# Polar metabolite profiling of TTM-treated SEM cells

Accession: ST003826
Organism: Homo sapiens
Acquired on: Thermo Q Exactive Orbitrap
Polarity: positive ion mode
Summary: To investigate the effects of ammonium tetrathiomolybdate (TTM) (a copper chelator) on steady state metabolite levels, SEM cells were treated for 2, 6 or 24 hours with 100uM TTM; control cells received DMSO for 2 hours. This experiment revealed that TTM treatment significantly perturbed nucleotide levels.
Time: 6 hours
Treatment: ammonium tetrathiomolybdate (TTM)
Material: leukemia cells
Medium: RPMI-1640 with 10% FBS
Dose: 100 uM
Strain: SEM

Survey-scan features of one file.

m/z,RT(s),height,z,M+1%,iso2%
207.062,675,1.1e5,-,-,-
114.116,675,1.0e5,-,-,-
440.106,675,9.7e4,-,-,-
301.056,675,9.4e4,-,-,-
269.100,675,9.1e4,-,-,-
492.137,675,9.0e4,-,-,-
344.062,677,1.9e5,-,-,-
273.072,677,1.5e5,-,-,-
379.099,677,1.2e5,-,-,-
412.088,677,1.2e5,-,-,-
442.099,677,1.0e5,-,-,-
242.642,678,6.9e5,-,-,-
618.201,678,2.0e5,-,-,-
217.046,678,1.5e5,-,-,-
356.062,678,1.3e5,-,-,-
260.041,679,9.8e5,-,-,-
267.062,679,2.0e5,-,-,-
181.046,679,1.8e5,-,-,-
364.115,679,1.4e5,-,-,-
213.051,679,1.3e5,-,-,-
185.093,680,8.5e5,-,-,-
203.067,680,2.9e5,-,-,-
185.056,680,1.6e5,-,-,-
245.114,680,1.4e5,-,-,-
365.111,681,5.5e5,-,-,-
243.144,681,2.0e5,-,-,-
114.055,681,1.0e5,-,-,-
282.061,681,1.0e5,-,-,-
237.120,684,8.6e5,-,-,-
288.072,684,8.2e5,-,-,-
411.125,684,6.0e5,1,15,-
289.067,684,2.6e5,-,-,-
361.089,684,2.4e5,-,-,-
337.088,684,2.3e5,-,-,-
370.099,684,2.1e5,-,-,-
358.099,684,1.3e5,-,-,-
115.087,684,9.4e4,-,-,-
157.134,684,9.0e4,-,-,-
181.098,685,1.4e5,-,-,-
354.084,685,1.4e5,-,-,-
317.110,685,1.3e5,-,-,-
404.141,685,1.2e5,-,-,-
181.009,686,2.8e5,-,-,-
409.098,686,2.2e5,-,-,-
386.073,686,1.5e5,-,-,-
359.071,686,1.3e5,-,-,-
259.057,686,1.1e5,-,-,-
617.825,686,1.1e5,-,-,-
417.066,687,1.1e5,-,-,-
262.057,687,9.6e4,-,-,-
310.078,692,7.8e5,1,12,-
243.062,692,3.0e5,-,-,-
344.110,692,1.4e5,-,-,-
508.132,692,1.2e5,-,-,-
274.068,692,1.1e5,-,-,-
302.051,692,1.1e5,-,-,-
295.086,692,1.1e5,-,-,-
327.151,692,1.1e5,-,-,-
405.067,692,1.0e5,-,-,-
255.009,692,9.5e4,-,-,-
313.067,693,5.4e5,-,-,-
280.067,693,3.8e5,-,-,-
364.088,693,3.4e5,-,-,-
434.094,693,2.1e5,-,-,-
174.998,693,1.8e5,-,-,-
319.078,693,1.6e5,-,-,-
452.105,693,1.6e5,-,-,-
303.033,693,1.5e5,-,-,-
211.020,693,1.5e5,-,-,-
364.100,693,1.4e5,-,-,-
380.083,693,1.4e5,-,-,-
187.036,693,1.2e5,-,-,-
417.115,693,1.1e5,-,-,-
140.035,693,1.0e5,-,-,-
494.116,693,1.0e5,-,-,-
405.114,693,9.3e4,-,-,-
379.099,693,9.1e4,-,-,-
538.143,693,9.0e4,-,-,-
340.088,694,3.3e5,-,-,-
269.100,694,1.1e5,-,-,-
464.105,694,1.1e5,-,-,-
348.057,694,1.1e5,-,-,-
243.135,695,1.8e5,-,-,-
443.053,696,3.3e5,-,-,-
213.036,696,2.8e5,-,-,-
165.051,696,1.8e5,-,-,-
465.035,696,1.6e5,-,-,-
710.223,696,1.5e5,-,-,-
404.083,696,1.5e5,-,-,-
298.077,696,1.4e5,-,-,-
181.061,696,9.8e4,-,-,-
236.052,698,2.7e5,-,-,-
200.041,698,1.6e5,-,-,-
228.976,698,1.3e5,-,-,-
274.041,698,1.1e5,-,-,-
323.046,698,1.0e5,-,-,-
160.181,699,1.3e5,-,-,-
315.068,699,9.1e4,-,-,-
307.078,700,4.5e5,-,-,-
211.003,700,2.2e5,-,-,-
82.014,700,2.2e5,-,-,-
197.023,700,2.0e5,-,-,-
141.051,700,1.9e5,-,-,-
156.991,700,1.8e5,-,-,-
196.026,700,1.3e5,-,-,-
268.067,700,1.3e5,-,-,-
345.045,700,1.1e5,-,-,-
182.078,700,1.1e5,-,-,-
124.042,701,2.4e5,-,-,-
619.168,701,1.5e5,-,-,-
289.104,701,1.2e5,-,-,-
240.072,702,3.5e5,-,-,-
223.045,702,1.9e5,-,-,-
190.035,702,9.7e4,-,-,-
245.027,703,3.6e5,-,-,-
613.161,703,2.3e5,-,-,-
251.116,703,2.2e5,-,-,-
375.056,703,1.9e5,-,-,-
716.985,703,1.7e5,-,-,-
314.051,703,1.6e5,-,-,-
621.446,703,1.4e5,-,-,-
454.098,703,1.2e5,-,-,-
590.091,703,1.1e5,-,-,-
416.002,703,9.2e4,-,-,-
211.108,705,5.8e5,-,-,-
547.974,705,3.2e5,-,-,-
203.151,705,3.1e5,-,-,-
710.080,705,2.2e5,-,-,-
158.045,705,2.1e5,-,-,-
709.937,705,1.7e5,-,-,-
253.104,705,1.5e5,-,-,-
198.040,705,1.4e5,-,-,-
300.035,705,1.3e5,-,-,-
710.366,705,1.1e5,-,-,-
252.030,705,9.5e4,-,-,-
383.130,705,9.3e4,-,-,-
561.970,705,9.1e4,-,-,-
207.109,706,6.5e5,-,-,-
216.051,706,5.1e5,-,-,-
506.945,706,4.1e5,1,30,19
709.794,706,1.6e5,-,-,-
523.974,706,1.6e5,-,-,-
166.098,709,1.1e5,-,-,-
122.082,709,9.6e4,-,-,-
126.055,710,5.4e5,-,-,-
263.088,710,2.7e5,-,-,-
175.024,710,2.0e5,-,-,-
245.077,710,1.5e5,-,-,-
229.032,710,1.1e5,-,-,-
257.092,712,4.6e5,-,-,-
249.072,712,3.7e5,-,-,-
290.051,712,3.1e5,-,-,-
375.104,712,2.8e5,-,-,-
506.961,712,2.7e5,-,-,-
343.067,712,1.4e5,-,-,-
391.089,712,1.2e5,-,-,-
530.036,712,9.6e4,-,-,-
147.029,712,9.1e4,-,-,-
210.061,713,9.2e5,1,8,-
238.093,713,7.6e5,1,9,-
444.033,713,4.5e5,-,-,-
193.035,713,3.5e5,-,-,-
289.115,713,1.3e5,-,-,-
295.212,713,1.3e5,-,-,-
548.976,713,9.5e4,-,-,-
230.991,714,1.9e5,-,-,-
322.077,716,8.4e5,1,12,-
271.057,716,3.2e5,-,-,-
115.039,716,1.1e5,-,-,-
294.083,717,7.5e5,1,12,-
215.081,719,8.2e5,-,-,-
320.062,719,1.8e5,-,-,-
292.983,719,1.1e5,-,-,-
142.939,719,9.3e4,-,-,-
213.088,720,5.3e5,-,-,-
210.101,720,1.5e5,-,-,-
365.120,720,1.5e5,-,-,-
265.075,720,9.6e4,-,-,-
318.046,721,4.2e5,-,-,-
310.009,721,1.5e5,-,-,-
271.046,721,9.7e4,-,-,-
144.066,722,5.5e5,-,-,-
393.144,722,9.5e4,-,-,-
356.083,723,1.9e5,-,-,-
269.062,723,1.8e5,-,-,-
125.071,724,8.6e5,1,8,-
95.061,724,2.7e5,-,-,-
139.018,726,2.7e5,-,-,-
367.095,726,1.2e5,-,-,-
331.078,727,3.4e5,-,-,-
505.960,727,2.8e5,-,-,-
206.067,727,2.0e5,-,-,-
205.035,727,2.0e5,-,-,-
341.004,727,1.7e5,-,-,-
251.060,727,1.4e5,-,-,-
390.066,727,1.3e5,-,-,-
97.992,727,1.3e5,-,-,-
505.977,727,1.2e5,-,-,-
112.051,727,1.0e5,-,-,-
378.067,727,1.0e5,-,-,-
285.040,727,9.9e4,-,-,-
240.072,728,3.3e5,-,-,-
322.993,728,3.0e5,-,-,-
350.072,728,2.9e5,-,-,-
368.083,728,2.7e5,-,-,-
261.001,728,1.2e5,-,-,-
245.027,729,6.3e5,-,-,-
200.112,729,4.1e5,-,-,-
606.087,730,1.5e5,-,-,-
256.031,730,1.2e5,-,-,-
400.146,730,1.1e5,-,-,-
297.057,730,1.0e5,-,-,-
362.986,730,9.3e4,-,-,-
372.114,739,1.2e5,-,-,-
370.135,739,1.2e5,-,-,-
208.046,740,5.0e5,-,-,-
360.093,740,2.7e5,-,-,-
377.070,740,2.2e5,-,-,-
375.104,740,1.8e5,-,-,-
422.094,740,1.6e5,-,-,-
292.103,740,1.4e5,-,-,-
440.105,740,1.1e5,-,-,-
301.067,741,1.1e5,-,-,-
306.094,743,1.5e5,-,-,-
347.060,745,1.2e5,-,-,-
179.036,746,1.7e5,-,-,-
338.073,746,1.3e5,-,-,-
189.160,747,2.3e5,-,-,-
343.028,747,1.6e5,-,-,-
988.589,747,1.0e5,-,-,-
387.055,748,8.9e4,-,-,-
988.536,749,9.2e4,-,-,-
424.104,750,1.6e5,-,-,-
336.057,750,1.3e5,-,-,-
395.094,750,1.1e5,-,-,-
243.966,750,1.0e5,-,-,-
241.119,752,2.6e5,-,-,-
188.176,755,6.1e5,-,-,-
988.648,755,1.0e5,-,-,-
341.049,756,2.1e5,-,-,-
369.250,756,2.0e5,-,-,-
309.046,756,2.0e5,-,-,-
354.068,756,1.2e5,-,-,-
397.090,756,1.1e5,-,-,-
345.044,756,9.1e4,-,-,-
399.125,756,9.0e4,-,-,-
331.028,757,1.6e5,-,-,-
167.082,761,4.3e5,-,-,-
373.039,762,1.6e5,-,-,-
545.968,763,2.3e5,1,28,-
364.125,763,1.7e5,-,-,-
586.996,763,1.2e5,-,-,-
115.087,763,1.1e5,-,-,-
563.979,765,1.5e5,-,-,-
376.049,766,1.6e5,-,-,-
456.100,766,1.2e5,-,-,-
133.098,768,2.0e5,-,-,-
159.150,768,1.4e5,-,-,-
339.057,769,3.1e5,-,-,-
371.094,769,1.6e5,-,-,-
249.072,769,1.3e5,-,-,-
933.727,769,9.3e4,-,-,-
988.533,769,8.9e4,-,-,-
278.088,770,2.5e5,-,-,-
333.044,775,1.5e5,-,-,-
405.011,775,8.9e4,-,-,-
259.129,782,8.3e5,1,13,-
197.093,784,3.8e5,-,-,-
157.134,784,9.8e4,-,-,-
988.532,784,8.9e4,-,-,-
161.129,785,6.4e5,1,10,-
144.102,785,2.9e5,-,-,-
252.138,786,1.0e5,-,-,-
988.706,788,1.0e5,-,-,-
276.994,791,1.0e5,-,-,-
324.093,792,1.5e5,-,-,-
301.017,792,1.3e5,-,-,-
279.035,792,1.1e5,-,-,-
272.144,792,1.0e5,-,-,-
319.162,795,1.1e5,-,-,-
356.083,799,1.9e5,-,-,-
309.047,799,1.1e5,-,-,-
331.028,801,1.4e5,-,-,-
160.076,801,1.2e5,-,-,-
289.140,804,6.1e5,1,14,-
227.103,805,9.0e5,1,12,-
255.098,806,1.3e5,-,-,-
157.170,806,1.2e5,-,-,-
219.098,808,1.1e5,-,-,-
392.120,810,1.0e5,-,-,-
147.092,810,9.4e4,-,-,-
212.213,813,4.1e5,-,-,-
297.193,813,1.3e5,-,-,-
366.042,815,3.8e5,1,13,-
194.045,815,2.9e5,-,-,-
258.061,815,2.6e5,-,-,-
555.149,815,1.7e5,-,-,-
425.141,815,1.5e5,-,-,-
287.124,815,1.3e5,-,-,-
665.130,817,8.7e5,1,25,6
380.131,817,5.6e5,1,14,-
276.072,817,4.2e5,-,-,-
286.056,817,3.1e5,1,13,-
257.114,817,2.9e5,-,-,-
212.056,817,2.4e5,-,-,-
240.051,817,9.7e4,-,-,-
382.016,817,9.4e4,-,-,-
373.161,825,1.7e5,-,-,-
317.110,825,9.3e4,-,-,-
246.182,827,2.9e5,-,-,-
130.087,833,7.5e5,1,7,-
154.124,833,1.7e5,-,-,-
129.103,833,9.5e4,-,-,-
84.081,833,9.3e4,-,-,-
317.062,834,1.5e5,-,-,-
128.071,834,1.0e5,-,-,-
176.092,839,2.7e5,-,-,-
286.249,849,1.0e5,-,-,-
203.103,850,9.4e4,-,-,-
275.124,851,3.1e5,-,-,-
189.088,853,1.5e5,-,-,-
175.111,858,3.5e5,-,-,-
243.098,863,2.2e5,-,-,-
175.132,863,1.0e5,-,-,-
305.135,864,3.0e5,-,-,-
138.106,864,1.6e5,-,-,-
112.087,864,1.6e5,-,-,-
130.098,865,5.6e5,-,-,-
185.119,865,1.3e5,-,-,-
386.208,865,1.0e5,-,-,-
304.030,866,2.2e5,-,-,-
253.097,866,1.4e5,-,-,-
326.013,866,9.7e4,-,-,-
197.101,869,6.5e5,-,-,-
116.071,869,5.2e5,-,-,-
219.083,869,2.5e5,-,-,-
157.109,869,1.1e5,-,-,-
158.093,870,7.5e5,-,-,-
175.112,870,4.3e5,-,-,-
175.126,870,3.2e5,-,-,-
184.130,870,3.0e5,-,-,-
70.065,870,1.7e5,-,-,-
187.132,870,9.7e4,-,-,-
175.130,871,1.8e5,-,-,-
207.110,871,1.5e5,-,-,-
184.124,872,9.2e5,-,-,-
127.098,872,1.7e5,-,-,-
185.119,872,1.6e5,-,-,-
185.119,872,1.3e5,-,-,-
122.085,872,1.2e5,-,-,-
167.104,873,1.3e5,-,-,-
205.087,873,1.1e5,-,-,-
203.184,876,8.8e4,-,-,-
341.219,879,1.2e5,-,-,-
198.150,883,1.4e5,-,-,-
175.113,884,2.0e5,-,-,-
312.229,888,9.3e4,-,-,-
183.077,891,1.5e5,-,-,-
189.135,894,2.3e5,-,-,-
449.339,894,1.7e5,-,-,-
205.082,921,1.2e5,-,-,-
181.034,921,8.9e4,-,-,-
179.036,924,2.0e5,-,-,-
128.954,940,5.1e5,-,-,-
113.067,940,9.1e4,-,-,-
147.077,942,2.0e5,-,-,-
96.045,947,1.6e5,-,-,-
153.091,952,8.9e4,-,-,-
114.068,957,1.2e5,-,-,-
143.082,964,1.3e5,-,-,-
173.118,964,1.1e5,-,-,-
146.981,965,8.3e5,1,5,-
152.048,966,9.7e5,-,-,-
199.170,966,1.1e5,-,-,-
396.917,966,1.1e5,-,-,-
193.144,966,1.0e5,-,-,-
154.087,966,9.4e4,-,-,-
329.006,967,4.2e5,-,-,-
276.196,967,2.9e5,-,-,-
155.107,967,2.0e5,-,-,-
331.003,967,1.5e5,-,-,-
252.160,967,9.6e4,-,-,-
214.100,967,9.5e4,-,-,-
277.201,971,1.1e5,-,-,-
339.265,971,9.5e4,-,-,-
383.219,971,9.1e4,-,-,-
123.081,972,1.0e5,-,-,-
327.009,974,4.3e5,-,-,-
436.343,976,2.5e5,1,32,-
241.155,976,1.6e5,-,-,-
198.113,976,1.3e5,-,-,-
254.176,976,1.2e5,-,-,-
163.076,976,1.1e5,-,-,-
86.060,976,1.1e5,-,-,-
273.254,976,1.1e5,-,-,-
212.085,976,9.3e4,-,-,-
284.197,977,5.2e5,-,-,-
194.085,977,3.5e5,-,-,-
193.134,977,2.6e5,-,-,-
156.139,977,2.0e5,-,-,-
